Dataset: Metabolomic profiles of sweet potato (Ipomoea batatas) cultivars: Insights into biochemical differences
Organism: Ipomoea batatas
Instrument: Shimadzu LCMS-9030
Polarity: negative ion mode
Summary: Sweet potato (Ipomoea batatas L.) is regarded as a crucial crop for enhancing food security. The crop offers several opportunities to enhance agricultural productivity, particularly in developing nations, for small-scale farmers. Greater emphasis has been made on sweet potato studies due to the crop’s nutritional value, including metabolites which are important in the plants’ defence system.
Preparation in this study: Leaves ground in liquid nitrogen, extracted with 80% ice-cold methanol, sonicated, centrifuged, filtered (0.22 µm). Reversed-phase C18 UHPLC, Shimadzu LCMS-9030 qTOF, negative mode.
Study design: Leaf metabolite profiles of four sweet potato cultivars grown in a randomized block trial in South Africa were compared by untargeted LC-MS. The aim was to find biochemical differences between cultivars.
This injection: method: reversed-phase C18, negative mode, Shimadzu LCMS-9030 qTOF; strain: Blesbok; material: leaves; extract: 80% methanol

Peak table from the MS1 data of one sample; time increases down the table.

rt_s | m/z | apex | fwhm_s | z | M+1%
459 | 482.887 | 1.1e3 | 6 | - | -
459 | 483.833 | 9.2e2 | 1 | - | -
459 | 277.163 | 1.3e3 | 2 | - | -
459 | 481.967 | 1.2e3 | 2 | - | -
459 | 482.118 | 1.1e3 | 4 | - | -
459 | 635.192 | 9.9e2 | 11 | - | -
460 | 481.913 | 1.8e3 | 3 | - | -
460 | 482.140 | 1.6e3 | 2 | - | -
460 | 484.583 | 1.3e3 | 7 | - | -
460 | 481.753 | 1.7e3 | 2 | - | -
460 | 481.945 | 1.5e3 | 2 | - | -
460 | 484.041 | 1.2e3 | 2 | 1 | 32
460 | 483.489 | 9.3e2 | 3 | - | -
460 | 483.756 | 1.8e3 | 2 | - | -
460 | 483.729 | 1.5e3 | 8 | - | -
460 | 484.612 | 9.8e2 | 7 | 2 | 63
460 | 483.859 | 1.9e3 | 1 | - | -
460 | 446.369 | 1.5e3 | 2 | - | -
460 | 481.185 | 1.3e3 | 5 | 3 | 89
460 | 483.032 | 1.2e3 | 2 | - | -
460 | 484.939 | 1.1e3 | 4 | - | -
460 | 482.459 | 1.0e3 | 5 | - | -
460 | 484.438 | 9.1e2 | 1 | - | -
460 | 481.542 | 1.7e3 | 1 | - | -
460 | 481.812 | 1.4e3 | 2 | - | -
460 | 484.847 | 1.3e3 | 4 | 3 | 52
460 | 483.544 | 1.3e3 | 6 | - | -
460 | 951.499 | 1.1e3 | 5 | - | -
460 | 556.400 | 1.1e3 | 2 | - | -
461 | 482.386 | 3.7e3 | 4 | - | -
461 | 481.863 | 1.5e3 | 5 | - | -
461 | 581.432 | 1.4e3 | 2 | - | -
461 | 484.390 | 2.1e3 | 2 | 3 | 48
461 | 619.249 | 1.6e3 | 7 | - | -
461 | 988.525 | 1.2e3 | 6 | - | -
461 | 482.011 | 1.2e3 | 5 | 2 | 64
461 | 481.628 | 1.1e3 | 6 | - | -
461 | 967.555 | 3.0e3 | 7 | 1 | 47
461 | 483.516 | 1.6e3 | 2 | - | -
461 | 255.173 | 1.6e3 | 2 | - | -
461 | 481.488 | 1.6e3 | 1 | - | -
461 | 585.201 | 1.4e3 | 6 | - | -
461 | 481.592 | 1.2e3 | 2 | - | -
461 | 483.573 | 1.2e3 | 7 | - | -
461 | 484.215 | 1.1e3 | 3 | 2 | 88
461 | 483.475 | 9.7e2 | 2 | - | -
461 | 482.036 | 9.6e2 | 5 | - | -
461 | 555.169 | 2.6e3 | 2 | - | -
461 | 581.539 | 1.0e3 | 2 | 2 | 116
462 | 966.544 | 2.8e3 | 5 | - | -
462 | 445.342 | 1.4e3 | 3 | - | -
462 | 484.771 | 1.3e3 | 6 | - | -
462 | 483.652 | 1.3e3 | 6 | - | -
462 | 581.415 | 1.2e3 | 2 | - | -
462 | 481.549 | 1.0e3 | 1 | - | -
462 | 255.178 | 2.3e3 | 1 | - | -
462 | 987.521 | 2.2e3 | 6 | - | -
462 | 483.880 | 1.6e3 | 2 | - | -
462 | 989.535 | 1.5e3 | 6 | 1 | 45
462 | 484.106 | 1.4e3 | 1 | - | -
462 | 484.693 | 1.1e3 | 8 | - | -
462 | 486.282 | 2.2e3 | 9 | - | -
462 | 483.753 | 1.4e3 | 4 | - | -
462 | 555.449 | 1.3e3 | 5 | - | -
462 | 556.430 | 1.2e3 | 3 | - | -
462 | 484.874 | 9.6e2 | 8 | - | -
462 | 481.724 | 1.8e3 | 2 | - | -
462 | 481.767 | 1.8e3 | 2 | - | -
462 | 482.717 | 1.6e3 | 1 | - | -
462 | 582.128 | 1.1e3 | 2 | - | -
462 | 483.933 | 1.1e3 | 6 | - | -
462 | 484.665 | 9.4e2 | 6 | - | -
462 | 482.412 | 1.8e3 | 2 | - | -
462 | 483.812 | 1.6e3 | 2 | - | -
462 | 582.010 | 1.2e3 | 1 | - | -
463 | 582.450 | 2.7e3 | 1 | - | -
463 | 445.363 | 2.5e3 | 3 | - | -
463 | 483.863 | 1.3e3 | 2 | - | -
463 | 481.391 | 3.4e3 | 8 | - | -
463 | 483.787 | 2.1e3 | 2 | - | -
463 | 483.602 | 1.8e3 | 5 | - | -
463 | 582.415 | 1.4e3 | 2 | - | -
463 | 484.744 | 1.1e3 | 8 | - | -
463 | 483.838 | 1.0e3 | 4 | - | -
463 | 484.414 | 2.8e3 | 4 | - | -
463 | 483.616 | 1.5e3 | 3 | - | -
463 | 483.966 | 1.5e3 | 2 | - | -
463 | 481.965 | 1.2e3 | 2 | - | -
463 | 637.207 | 1.1e3 | 8 | - | -
463 | 555.415 | 2.4e3 | 4 | - | -
463 | 483.676 | 1.6e3 | 1 | - | -
463 | 582.575 | 1.2e3 | 3 | - | -
464 | 481.917 | 1.4e3 | 1 | - | -
464 | 581.100 | 1.1e3 | 3 | - | -
464 | 582.093 | 1.0e3 | 2 | - | -
464 | 483.858 | 1.8e3 | 4 | - | -
464 | 555.178 | 1.4e3 | 1 | - | -
464 | 581.559 | 1.2e3 | 6 | - | -
464 | 583.128 | 9.6e2 | 4 | - | -
464 | 582.080 | 1.5e3 | 2 | - | -
